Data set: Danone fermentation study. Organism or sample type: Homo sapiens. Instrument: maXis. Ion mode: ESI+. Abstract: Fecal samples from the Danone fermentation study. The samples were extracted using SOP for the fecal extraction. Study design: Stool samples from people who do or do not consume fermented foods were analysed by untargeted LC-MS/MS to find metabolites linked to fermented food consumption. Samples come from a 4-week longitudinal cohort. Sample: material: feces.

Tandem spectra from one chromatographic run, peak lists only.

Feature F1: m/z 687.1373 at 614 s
{81.0290, 3} / {117.0895, 5} / {157.1213, 2} / {175.1328, 3} / {186.1239, 3} / {244.1653, 3} / {247.8278, 3} / {273.1840, 3} / {286.8592, 3} / {305.8717, 3} / {344.8982, 2} / {438.2912, 3} / {447.2939, 3} / {467.3072, 3} / {505.3357, 2} / {563.3786, 2} / {621.4216, 3} / {679.4642, 4} / {684.8038, 2} / {685.1484, 5} / {685.4365, 14} / {687.1378, 100}

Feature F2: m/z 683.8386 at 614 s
{87.0427, 46} / {99.0796, 67} / {101.0954, 54} / {117.0897, 78} / {157.1219, 44} / {175.1330, 57} / {233.1743, 47} / {313.1998, 46} / {325.2163, 56} / {337.1035, 42} / {338.1109, 60} / {365.1334, 51} / {366.1414, 100} / {389.2515, 63} / {409.2682, 65} / {447.2973, 47} / {467.3105, 56} / {505.3346, 61} / {563.3774, 56} / {621.4197, 59} / {679.4611, 68} / {680.4648, 45}

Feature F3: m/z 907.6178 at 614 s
{99.0822, 7} / {133.0919, 5} / {157.1174, 8} / {206.1347, 11} / {253.2013, 5} / {275.1303, 5} / {389.2498, 5} / {429.2669, 7} / {718.5206, 5} / {863.5701, 5} / {864.5751, 6} / {884.6120, 11} / {885.1089, 8} / {886.1171, 7} / {903.1252, 8} / {903.5435, 5} / {903.6224, 14} / {904.6025, 9} / {904.9507, 5} / {905.1425, 12} / {905.6373, 21} / {907.6180, 100}

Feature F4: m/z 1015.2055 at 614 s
{81.0305, 17} / {87.0423, 63} / {117.0903, 25} / {157.1215, 21} / {175.1326, 34} / {505.3287, 42} / {563.3757, 29} / {621.4191, 47} / {679.4590, 41} / {680.4722, 15} / {737.4981, 36} / {738.5031, 23} / {795.5423, 27} / {796.5505, 21} / {854.5994, 22} / {911.6189, 21} / {912.6367, 19} / {994.6830, 43} / {995.1696, 18} / {995.6928, 16} / {996.1953, 21} / {1015.2155, 100}

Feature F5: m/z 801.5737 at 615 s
{87.0429, 60} / {117.0904, 29} / {157.1308, 16} / {175.1294, 22} / {186.1025, 21} / {203.1269, 23} / {233.1732, 20} / {263.1827, 15} / {325.2114, 18} / {337.1008, 22} / {360.2500, 18} / {380.2503, 22} / {447.2918, 21} / {467.3105, 18} / {525.3440, 25} / {783.5386, 26} / {783.9071, 21} / {795.5380, 21} / {797.2453, 17} / {798.5375, 18} / {799.2410, 22} / {801.5647, 100}

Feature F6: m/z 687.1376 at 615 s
{81.0299, 2} / {87.0428, 2} / {99.0792, 2} / {117.0899, 4} / {157.1213, 2} / {175.1310, 3} / {186.1237, 2} / {247.8298, 3} / {267.1792, 3} / {305.8729, 3} / {389.2574, 2} / {438.2890, 3} / {447.2893, 3} / {496.3316, 3} / {505.3350, 2} / {563.3792, 3} / {621.4189, 3} / {679.4643, 3} / {684.8079, 3} / {685.1471, 7} / {685.4366, 49} / {687.1373, 100}

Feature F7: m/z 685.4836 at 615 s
{81.0291, 56} / {87.0420, 48} / {99.0803, 50} / {101.0946, 44} / {117.0902, 100} / {157.1223, 48} / {175.1335, 68} / {186.1228, 75} / {215.1464, 48} / {233.1727, 54} / {244.1677, 64} / {247.8275, 60} / {267.1780, 46} / {273.1871, 62} / {305.8727, 50} / {313.1978, 46} / {389.2523, 54} / {447.2899, 91} / {496.3304, 57} / {505.3342, 73} / {563.3741, 57} / {679.4635, 81}

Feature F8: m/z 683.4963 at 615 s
{81.0295, 52} / {117.0903, 92} / {186.1221, 60} / {215.1468, 48} / {233.1747, 56} / {247.8330, 74} / {267.1772, 57} / {325.2184, 53} / {365.1368, 69} / {366.1370, 68} / {389.2517, 84} / {409.2689, 59} / {438.2849, 50} / {467.3078, 65} / {495.2641, 63} / {525.3491, 47} / {551.3254, 57} / {607.3910, 55} / {621.4197, 68} / {663.4506, 100} / {664.4600, 51} / {679.4619, 90}

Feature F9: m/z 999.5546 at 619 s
{337.1042, 100} / {338.1082, 18} / {685.4330, 15} / {686.4368, 7}

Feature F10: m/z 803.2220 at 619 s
{81.0297, 4} / {87.0428, 6} / {203.1245, 3} / {215.1452, 5} / {305.8816, 4} / {363.9140, 5} / {389.2524, 4} / {438.2916, 3} / {496.3361, 4} / {505.3474, 3} / {525.8503, 4} / {621.4234, 4} / {737.4991, 4} / {784.1996, 3} / {795.5507, 4} / {799.5532, 4} / {799.5953, 3} / {800.5493, 11} / {800.8852, 7} / {801.2339, 20} / {801.5685, 28} / {803.2192, 100}

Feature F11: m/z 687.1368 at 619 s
{685.1485, 5} / {685.4359, 96} / {687.1380, 100}

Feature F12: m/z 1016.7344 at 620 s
{87.0419, 22} / {117.0896, 17} / {175.1315, 10} / {389.2510, 12} / {447.2942, 15} / {505.3316, 17} / {563.3749, 13} / {621.4195, 26} / {679.4619, 20} / {680.4600, 9} / {737.5016, 29} / {738.5012, 12} / {795.5421, 29} / {796.5410, 10} / {797.5545, 10} / {853.5829, 23} / {854.5776, 9} / {911.6292, 21} / {969.6813, 13} / {1013.7581, 9} / {1015.2036, 25} / {1016.7326, 100}

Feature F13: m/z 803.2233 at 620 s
{81.0294, 5} / {87.0425, 7} / {117.0892, 6} / {157.1198, 3} / {200.1221, 5} / {313.1914, 3} / {325.2162, 4} / {363.9180, 4} / {438.2914, 4} / {447.2963, 5} / {467.3104, 5} / {525.8469, 3} / {737.4974, 5} / {783.8686, 3} / {795.5621, 6} / {799.5743, 5} / {800.5554, 7} / {800.8869, 11} / {801.2276, 18} / {801.5676, 22} / {801.6425, 3} / {803.2218, 100}

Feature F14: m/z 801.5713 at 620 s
{87.0435, 32} / {99.0779, 13} / {101.0932, 15} / {117.0879, 23} / {175.1355, 16} / {203.1280, 12} / {325.2157, 12} / {380.2502, 22} / {438.2867, 15} / {448.3008, 15} / {554.3578, 12} / {583.8988, 15} / {621.4072, 15} / {670.9574, 20} / {687.1413, 16} / {687.4774, 28} / {777.5431, 12} / {795.5486, 53} / {798.7032, 13} / {799.5721, 15} / {799.9120, 21} / {801.5671, 100}

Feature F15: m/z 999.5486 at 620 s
{337.1031, 100} / {338.1075, 16} / {685.4326, 10} / {686.4354, 5}

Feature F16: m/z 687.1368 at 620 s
{679.4639, 3} / {685.1508, 5} / {685.4352, 63} / {687.1370, 100}

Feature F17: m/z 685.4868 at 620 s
{99.0780, 61} / {117.0890, 64} / {157.1211, 44} / {175.1338, 56} / {186.1240, 53} / {233.1743, 51} / {244.1631, 42} / {247.8315, 48} / {305.8697, 48} / {325.2189, 42} / {363.9135, 45} / {389.2530, 53} / {409.2690, 45} / {438.2896, 53} / {447.2913, 69} / {467.3074, 52} / {496.3329, 44} / {505.3354, 57} / {563.3799, 51} / {621.4127, 61} / {679.4646, 100} / {679.8115, 39}

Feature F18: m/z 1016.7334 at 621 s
{87.0419, 16} / {101.0964, 7} / {117.0909, 10} / {175.1302, 12} / {389.2503, 10} / {447.2951, 13} / {505.3362, 7} / {563.3796, 21} / {621.4150, 20} / {679.4579, 28} / {680.4650, 10} / {737.5010, 24} / {738.4995, 10} / {795.5410, 22} / {796.5412, 8} / {853.5847, 20} / {854.5831, 12} / {911.6230, 14} / {969.6715, 12} / {1014.7531, 8} / {1015.2007, 18} / {1016.7338, 100}

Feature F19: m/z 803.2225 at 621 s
{81.0303, 3} / {117.0903, 6} / {175.1284, 3} / {186.1240, 8} / {233.1748, 5} / {331.2105, 3} / {438.2858, 4} / {447.2995, 4} / {467.3034, 3} / {467.8097, 5} / {525.3450, 3} / {554.8727, 3} / {679.4520, 5} / {737.4940, 3} / {783.8674, 4} / {795.5399, 3} / {796.5615, 3} / {800.5515, 8} / {800.8863, 7} / {801.2345, 19} / {801.5640, 13} / {803.2200, 100}

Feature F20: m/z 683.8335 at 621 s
{87.0422, 43} / {99.0790, 53} / {117.0899, 84} / {175.1344, 46} / {186.1243, 53} / {247.8288, 51} / {267.1768, 49} / {305.8679, 49} / {389.2513, 68} / {438.2888, 56} / {439.2027, 45} / {447.2942, 91} / {467.3116, 59} / {495.2639, 52} / {496.3265, 46} / {505.3326, 78} / {525.3478, 45} / {551.3275, 55} / {621.4224, 87} / {663.4523, 88} / {664.4565, 56} / {679.4611, 100}

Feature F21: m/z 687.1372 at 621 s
{117.0898, 3} / {186.1231, 2} / {215.1431, 2} / {247.8297, 3} / {267.1793, 3} / {305.8731, 2} / {389.2519, 2} / {505.3318, 2} / {563.3730, 2} / {621.4167, 2} / {679.4637, 3} / {685.1516, 5} / {685.4351, 50} / {687.1381, 100}

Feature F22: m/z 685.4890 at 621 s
{87.0424, 50} / {99.0781, 52} / {117.0902, 34} / {175.1314, 45} / {186.1225, 43} / {215.1460, 46} / {247.8316, 57} / {248.1617, 33} / {286.8623, 35} / {305.8736, 38} / {325.2162, 54} / {380.2486, 37} / {389.2534, 44} / {409.2663, 39} / {438.2866, 52} / {447.2927, 63} / {467.3099, 81} / {505.3332, 62} / {563.3765, 66} / {621.4182, 73} / {679.4646, 100} / {680.4679, 40}

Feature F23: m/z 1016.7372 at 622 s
{99.0773, 9} / {117.0901, 15} / {175.1349, 9} / {331.2057, 7} / {447.2884, 13} / {505.3349, 8} / {563.3775, 15} / {564.3771, 7} / {621.4226, 13} / {679.4639, 19} / {737.5051, 22} / {795.5393, 17} / {796.5486, 9} / {853.5841, 13} / {854.5904, 8} / {911.6248, 13} / {912.6266, 9} / {969.6702, 7} / {1013.7533, 9} / {1014.2538, 12} / {1015.2137, 13} / {1016.7339, 100}

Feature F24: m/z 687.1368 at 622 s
{99.0788, 2} / {117.0895, 3} / {175.1328, 2} / {186.1231, 2} / {215.1453, 2} / {247.8278, 2} / {267.1776, 2} / {273.1896, 1} / {305.8729, 2} / {325.2190, 2} / {389.2530, 2} / {409.2694, 2} / {447.2930, 3} / {505.3361, 2} / {563.3758, 2} / {621.4188, 2} / {679.4642, 3} / {685.1502, 3} / {685.4352, 36} / {687.1381, 100}

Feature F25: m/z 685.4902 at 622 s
{99.0785, 48} / {117.0896, 69} / {175.1323, 49} / {186.1231, 45} / {244.1654, 37} / {247.8287, 46} / {267.1775, 59} / {273.1884, 39} / {305.8739, 61} / {325.2199, 40} / {363.9136, 36} / {389.2502, 40} / {409.2674, 44} / {409.7713, 37} / {438.2871, 39} / {447.2921, 70} / {467.3120, 38} / {496.3330, 49} / {505.3395, 52} / {563.3720, 53} / {621.4207, 65} / {679.4636, 100}

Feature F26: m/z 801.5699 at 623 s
{87.0436, 23} / {99.0780, 23} / {115.0734, 18} / {117.0899, 34} / {175.1343, 37} / {305.8699, 16} / {409.2667, 26} / {438.2812, 18} / {438.7825, 18} / {447.2911, 30} / {467.3142, 20} / {496.3299, 39} / {525.3483, 29} / {554.3676, 21} / {583.8928, 17} / {612.4246, 21} / {621.4213, 23} / {737.5026, 39} / {738.4976, 22} / {795.5402, 28} / {799.5753, 26} / {801.5707, 100}

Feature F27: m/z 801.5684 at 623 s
{99.0783, 20} / {117.0905, 34} / {325.2170, 21} / {409.7682, 13} / {438.7862, 13} / {447.2920, 19} / {496.3283, 19} / {525.3441, 15} / {525.8571, 13} / {554.3731, 19} / {563.3868, 14} / {583.4040, 16} / {583.8851, 12} / {603.4094, 12} / {612.4274, 12} / {613.4185, 12} / {621.4194, 13} / {737.4974, 13} / {795.5433, 32} / {799.5878, 13} / {799.9197, 12} / {801.5686, 100}

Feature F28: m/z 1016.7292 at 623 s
{87.0426, 19} / {99.0785, 11} / {117.0906, 14} / {389.2509, 10} / {447.2974, 13} / {505.3312, 19} / {563.3801, 18} / {621.4240, 18} / {679.4589, 25} / {680.4576, 11} / {737.5002, 24} / {795.5483, 24} / {796.5444, 10} / {853.5828, 20} / {854.5836, 16} / {911.6287, 18} / {969.6621, 9} / {994.6692, 11} / {995.1943, 10} / {1013.7521, 13} / {1015.2152, 10} / {1016.7332, 100}

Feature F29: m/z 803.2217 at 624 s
{99.0809, 2} / {157.1189, 2} / {186.1223, 2} / {233.1747, 2} / {247.8305, 2} / {273.1894, 2} / {305.8700, 3} / {306.2095, 4} / {438.2928, 3} / {496.8347, 3} / {505.3287, 2} / {525.3549, 4} / {554.3797, 2} / {621.4172, 2} / {679.4603, 4} / {737.5067, 3} / {795.5472, 5} / {800.2470, 3} / {800.5789, 3} / {801.2263, 11} / {801.5721, 14} / {803.2198, 100}

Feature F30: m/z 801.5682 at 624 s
{99.0793, 14} / {117.0895, 19} / {186.1241, 12} / {302.2108, 16} / {383.2654, 13} / {389.2546, 16} / {409.2651, 17} / {438.2862, 13} / {447.2905, 24} / {505.3376, 13} / {554.3793, 33} / {603.4083, 15} / {612.4194, 15} / {621.4228, 17} / {679.4559, 25} / {737.5060, 30} / {738.5076, 13} / {795.5495, 28} / {796.5460, 14} / {799.5756, 16} / {799.9183, 12} / {801.5649, 100}
